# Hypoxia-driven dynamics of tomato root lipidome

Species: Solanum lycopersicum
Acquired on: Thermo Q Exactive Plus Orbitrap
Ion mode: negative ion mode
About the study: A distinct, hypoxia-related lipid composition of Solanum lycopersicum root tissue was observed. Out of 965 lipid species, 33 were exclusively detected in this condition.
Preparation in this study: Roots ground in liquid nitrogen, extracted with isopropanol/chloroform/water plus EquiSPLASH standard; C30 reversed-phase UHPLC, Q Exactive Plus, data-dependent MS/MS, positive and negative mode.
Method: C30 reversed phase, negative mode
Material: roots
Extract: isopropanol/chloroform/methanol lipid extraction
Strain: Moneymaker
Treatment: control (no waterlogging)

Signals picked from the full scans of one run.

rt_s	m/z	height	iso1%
1039	158.9809	6.4e4	-
1040	112.9459	1.3e5	-
1041	113.9248	3.3e5	-
1041	744.5546	1.3e5	-
1042	173.0809	5.3e5	-
1042	145.0494	4.8e5	5
1042	159.0651	3.2e5	-
1042	131.0336	2.5e5	-
1042	117.0178	1.8e5	-
1042	112.9802	1.8e5	-
1042	103.0385	1.4e5	-
1042	145.0858	1.1e5	-
1042	129.0179	1.0e5	-
1042	157.0495	7.9e4	-
1042	201.1125	7.2e4	-
1042	137.0231	6.9e4	-
1042	112.9974	6.1e4	-
1043	117.9349	5.1e5	-
1043	828.5760	2.8e5	56
1043	113.0225	1.9e5	-
1043	143.0701	7.4e4	-
1044	842.5893	1.3e5	49
1044	745.5582	7.2e4	31
1045	158.9896	1.1e5	-
1045	146.9222	8.6e4	-
1046	112.9451	1.7e5	-
1046	117.9176	1.4e5	-
1046	127.0386	6.1e4	-
1048	134.8936	2.5e5	-
1049	248.9601	3.1e5	5
1050	294.9501	9.7e4	11
1050	197.9623	7.9e4	-
1052	113.9248	2.7e5	-
1053	149.9356	3.1e5	-
1053	113.0231	2.1e5	-
1054	117.9176	1.8e5	-
1054	112.9444	1.5e5	-
1054	844.6514	1.2e5	69
1054	846.6225	8.2e4	44
1055	113.9248	3.2e5	-
1057	112.9803	1.7e5	-
1058	117.9176	2.5e5	-
1058	113.0232	1.8e5	-
1059	113.9248	3.7e5	-
1059	765.5283	2.3e5	51
1059	100.9244	2.0e5	-
1060	142.9277	3.5e5	-
1060	811.5187	6.5e4	53
1061	874.6623	2.0e5	59
1061	112.9804	1.9e5	-
1062	113.0222	1.7e5	-
1062	146.9222	8.6e4	-
1062	127.0386	6.2e4	-
1063	112.9454	1.6e5	-
1064	782.5703	1.9e5	46
1064	256.9060	1.2e5	-
1064	201.8582	9.8e4	-
1064	274.8956	7.3e4	-
1065	135.8935	8.4e4	-
1065	260.8988	7.2e4	-
1065	200.8581	4.2e5	-
1065	259.9005	2.5e5	-
1065	112.9802	1.8e5	-
1065	113.0238	1.5e5	-
1066	113.9248	3.3e5	-
1066	112.9463	1.2e5	-
1066	280.8981	8.6e4	-
1067	946.6902	7.2e4	49
1068	136.8903	2.2e5	-
1068	113.0231	2.1e5	-
1071	112.9806	1.8e5	-
1071	796.5861	9.4e4	62
1071	227.9813	8.0e4	-
1071	160.8915	6.2e4	-
1071	127.0387	6.2e4	-
1072	158.9675	6.8e4	-
1073	842.6360	4.3e5	52
1073	956.6131	6.1e4	-
1073	142.9277	3.4e5	-
1073	117.9176	2.1e5	-
1073	158.9896	1.2e5	-
1074	131.9143	1.4e5	13
1074	100.9244	1.8e5	-
1075	910.6235	6.3e4	-
1076	158.9675	6.2e4	-
1077	113.9248	3.0e5	-
1077	112.9458	1.6e5	-
1078	113.0218	1.0e5	-
1080	112.9458	1.5e5	-
1081	146.9222	7.3e4	-
1081	127.0387	6.7e4	-
1081	112.9441	1.1e5	-
1082	112.9802	1.5e5	-
1083	117.9349	5.2e5	-
1083	736.5709	1.2e5	49
1083	782.5606	8.7e4	65
1085	142.9277	2.6e5	-
1085	113.0222	1.5e5	-
1085	668.5834	1.2e5	48
1086	160.8914	6.2e4	-
1086	143.0337	5.9e4	-
1086	113.0231	1.9e5	-
1088	142.9277	4.0e5	-
1088	113.9248	3.9e5	-
1088	112.9804	1.8e5	-
1088	115.9149	6.7e4	-
1088	158.9675	6.5e4	-
1090	130.9276	1.6e5	-
1090	875.6660	7.3e4	-
1092	160.9172	2.3e5	-
1092	113.9248	4.2e5	-
1092	118.9227	3.6e5	-
1092	158.9896	1.0e5	-
1093	113.0227	1.7e5	-
1093	115.9152	6.5e4	-
1093	158.9682	5.9e4	-
1094	160.8915	7.1e4	-
1095	117.9176	2.4e5	-
1095	874.6627	1.5e5	-
1095	112.9449	1.5e5	-
1096	134.8935	3.3e5	-
1096	112.9802	1.8e5	-
1097	854.5913	2.9e5	49
1097	114.9326	2.3e5	-
1097	100.9244	1.9e5	-
1097	115.8786	5.8e4	-
1097	118.9227	3.4e5	-
1097	134.9205	9.1e4	-
1098	100.9244	1.8e5	-
1101	884.6384	2.0e5	56
1101	698.5939	5.2e5	47
1101	812.5713	3.1e5	61
1101	138.0184	1.4e5	-
1102	113.0229	2.2e5	-
1103	113.9248	4.0e5	-
1103	115.9594	6.3e4	-
1103	134.9205	9.1e4	-
1103	158.9675	7.1e4	-
1104	112.9803	2.1e5	-
1105	112.9808	1.5e5	-
1105	100.9244	1.8e5	-
1106	113.9248	4.1e5	-
1106	113.0228	2.3e5	-
1106	112.9807	1.6e5	-
1106	159.0390	5.9e4	16
1108	127.0386	6.0e4	-
1108	856.6042	6.3e4	48
1109	100.9244	2.0e5	-
1109	158.9896	1.1e5	-
1109	149.9356	3.1e5	-
1111	158.9811	6.4e4	-
1112	113.0227	2.2e5	-
1112	158.9895	1.0e5	-
1113	158.9676	6.9e4	-
1115	112.9457	1.8e5	-
1116	872.6383	2.6e5	58
1116	185.0810	7.8e4	-
1117	127.0387	6.1e4	-
1118	856.6512	8.5e4	59
1119	149.9356	2.9e5	-
1119	112.9804	1.8e5	-
1119	117.9176	2.2e5	-
1119	134.9204	7.5e4	-
1120	112.9452	1.9e5	-
1120	112.9807	1.7e5	-
1121	112.9461	1.5e5	-
1123	117.9176	2.0e5	-
1123	113.0228	2.0e5	-
1125	134.8933	3.9e5	-
1125	113.9248	3.9e5	-
1125	112.9801	1.8e5	-
1125	134.9205	8.9e4	-
1125	332.8549	7.2e4	-
1125	158.9675	7.2e4	-
1127	115.9150	5.8e4	-
1127	142.9277	3.6e5	-
1127	117.9176	2.3e5	-
1127	158.9092	5.8e4	-
1128	784.5860	2.3e5	54
1128	130.9276	1.6e5	-
1128	998.7216	9.1e4	-
1130	112.9450	1.7e5	-
1131	543.4779	6.0e4	-
1131	149.9356	3.0e5	-
1131	113.0227	2.0e5	-
1131	112.9462	1.2e5	-
1131	158.9895	1.1e5	-
1133	112.9445	1.5e5	-
1134	197.9623	8.3e4	-
1135	115.9151	5.8e4	-
1135	112.9803	2.0e5	-
1135	146.9222	6.2e4	-
1136	294.9501	8.5e4	-
1137	257.9083	7.3e4	-
1138	118.9227	3.7e5	-
1138	216.8790	2.4e5	-
1138	113.0230	2.3e5	-
1138	184.8889	8.5e4	-
1138	188.8870	8.0e4	-
1138	187.8879	7.9e4	-
1138	127.0386	5.9e4	-
1139	220.8769	2.6e5	-
1139	218.8773	1.5e5	-
1139	115.9596	6.9e4	-
1139	144.9779	6.3e4	-
1140	142.9277	4.3e5	-
1140	224.8797	1.6e5	-
1141	118.9228	3.8e5	-
1141	117.9176	2.8e5	-
1141	334.8544	1.0e5	-
1141	160.8915	9.4e4	-
1141	115.9149	6.7e4	-
1141	222.8776	3.9e5	-
1141	146.9206	2.2e5	7
1141	221.8782	1.6e5	-
1141	159.8927	7.6e4	-
1142	149.9356	3.4e5	-
1142	112.9455	1.6e5	-
1142	162.8923	1.2e5	-
1142	156.8937	7.5e4	-
1142	115.8785	6.4e4	-
1143	219.8780	2.4e5	-
1143	190.8874	1.1e5	-
1143	160.9343	8.0e4	-
1144	117.9176	3.4e5	-
1144	860.6384	7.3e4	57
1145	142.9277	4.9e5	-
1145	133.9222	4.8e5	-
1145	134.8933	4.6e5	-
1145	200.8581	4.3e5	-
1145	160.9172	3.3e5	-
1145	213.9100	2.6e5	-
1145	259.9005	2.4e5	-
1145	131.9143	2.0e5	-
1145	336.8554	1.7e5	-
1145	210.9157	1.5e5	-
1145	256.9062	1.3e5	-
1145	228.9053	1.2e5	-
1145	333.8558	1.1e5	-
1145	199.8503	1.1e5	16
1145	712.6097	1.1e5	51
1145	118.9351	1.0e5	-
1145	303.8983	9.9e4	-
1145	330.8568	8.7e4	-
1145	201.8582	8.7e4	-
1145	274.8956	8.5e4	-
1145	335.8558	7.6e4	-
1145	260.8990	7.3e4	-
1145	160.9899	6.3e4	-
1145	338.8575	6.2e4	-
1146	114.9326	3.4e5	-
1146	130.9276	2.1e5	-
1146	134.9205	1.2e5	-
1146	214.9086	7.2e4	-
1146	101.9226	7.2e4	-
1147	159.0384	7.2e4	-
1148	786.5925	1.4e5	-
1148	826.5869	8.2e4	74
1149	780.5970	1.2e5	49
1151	112.9801	1.9e5	-
1151	137.0231	7.9e4	-
1153	113.9248	3.7e5	-
1155	112.9462	1.4e5	-
1156	113.0232	1.9e5	-
1156	782.5245	9.8e4	50
1156	543.4779	7.5e4	43
1156	159.0393	6.1e4	-
1157	136.8903	1.4e5	-
1157	112.9448	1.7e5	-
1157	112.9806	1.7e5	-
1157	113.0221	1.3e5	-
1158	115.9156	6.3e4	-
1160	134.8933	5.2e5	-
1161	113.9248	4.0e5	-
1161	112.9459	1.7e5	-
1161	127.0386	6.3e4	-
1161	115.9152	5.9e4	-
1162	160.8914	7.8e4	-
1162	868.6070	2.7e5	56
1162	101.9322	2.6e5	-
1162	112.9802	1.9e5	-
1162	956.6648	8.2e4	-
1162	158.9812	7.3e4	-
1162	100.9446	6.8e4	-
1163	112.9447	1.6e5	-
1163	700.6100	6.1e4	-
1164	130.9276	1.7e5	-
1164	236.9298	6.3e4	-
1164	113.9248	4.6e5	-
1164	117.9176	2.6e5	-
1164	768.5964	7.5e4	-
1164	957.6686	7.4e4	-
1164	101.9399	5.9e4	-
1165	113.0232	2.0e5	-
1165	880.6384	1.0e5	29
1166	159.0403	6.3e4	-
1166	115.9597	5.8e4	-
1166	239.0593	8.0e4	-
1167	158.9688	6.4e4	-
1167	879.6349	1.3e5	-
1167	158.9102	6.0e4	-
1169	103.0385	1.3e5	-
1170	113.0223	1.9e5	-
1170	898.6542	8.7e4	52
1171	113.9248	3.6e5	-
1173	555.4779	1.1e5	-
1173	870.6221	2.5e5	57
1173	712.6096	2.1e5	58
1173	826.5869	1.9e5	54
1173	158.9896	1.3e5	-
1173	781.6002	9.6e4	27
1173	158.9677	7.6e4	-
1174	853.6195	5.9e4	-
1175	780.5969	1.9e5	-
1175	127.0386	6.2e4	-
1176	112.9802	1.8e5	-
1176	160.8914	6.7e4	-
1176	858.6133	9.8e4	-
1178	112.9802	2.1e5	-
1178	112.9456	1.9e5	-
1178	127.0386	6.9e4	-
1179	113.0222	2.0e5	-
1179	810.6019	6.6e4	53
1180	772.5862	8.7e4	-
1180	112.9807	1.7e5	-
1180	112.9444	1.5e5	-
1181	116.9195	4.6e5	-
1181	113.0230	2.1e5	-
1182	112.9874	1.7e5	-
1185	248.9601	3.1e5	5
1185	113.0219	1.3e5	-
1185	158.9897	1.2e5	-
1185	146.9222	1.1e5	-
1185	127.0386	5.8e4	-
1186	112.9458	1.8e5	-
1187	112.9802	1.9e5	-
1187	257.9083	5.9e4	-
1187	527.4467	2.0e5	38
1189	117.9349	5.2e5	-
1190	197.9623	8.7e4	-
1190	158.9673	6.1e4	-
1191	214.9086	6.2e4	-
1191	149.9356	2.8e5	-
1192	158.9895	1.2e5	-
1192	867.6353	1.0e5	61
1193	872.6829	2.0e5	56
1193	115.9227	5.9e4	-
1194	142.9277	3.7e5	-
1194	188.8870	7.1e4	-
1194	160.8915	6.8e4	-
1195	113.9248	4.0e5	-
1195	118.9228	3.3e5	-
1195	146.9206	1.8e5	-
1195	160.9343	5.9e4	-
1196	160.9172	2.6e5	-
1196	134.9205	8.9e4	-
1197	145.9255	9.6e4	-
1198	158.9811	7.2e4	-
1198	159.0389	5.9e4	-
1199	113.0230	2.2e5	-
1199	118.9351	9.2e4	-
1199	158.9675	7.0e4	-
1199	127.0386	6.1e4	-
1199	902.6937	2.9e5	64
1199	112.9800	1.8e5	-
1199	130.9277	1.7e5	-
1199	200.8581	1.6e5	-
1199	210.9157	1.3e5	-
1199	294.9501	7.3e4	-
1199	115.9149	6.6e4	-
1199	115.9593	6.3e4	-
1200	101.9226	6.5e4	-
1201	764.6020	1.6e5	56
1201	696.6147	2.1e5	53
1201	679.5668	7.4e4	63
1201	158.9680	7.3e4	-
1203	335.8559	6.0e4	-
1203	158.9896	1.2e5	-
1203	824.6174	6.8e4	-
1204	333.8558	7.6e4	-
1204	112.9804	2.0e5	-
1204	160.8914	8.0e4	-
1205	112.9449	1.9e5	-
1205	336.8555	1.0e5	-
1206	115.8785	5.9e4	-
1207	113.9248	4.4e5	-
1207	258.9006	4.3e5	-
1207	134.8933	4.0e5	-
1207	117.9176	2.8e5	-
1207	334.8545	8.3e4	-
1207	236.9298	7.2e4	-
1207	158.9677	6.9e4	-
1207	115.9150	6.6e4	-
1207	330.8567	6.6e4	-
1207	149.9357	3.2e5	4
1207	101.9322	2.4e5	-
1207	213.9100	2.3e5	-
1208	136.8903	1.3e5	-
1208	259.9005	1.0e5	-
1208	112.9894	8.8e4	-
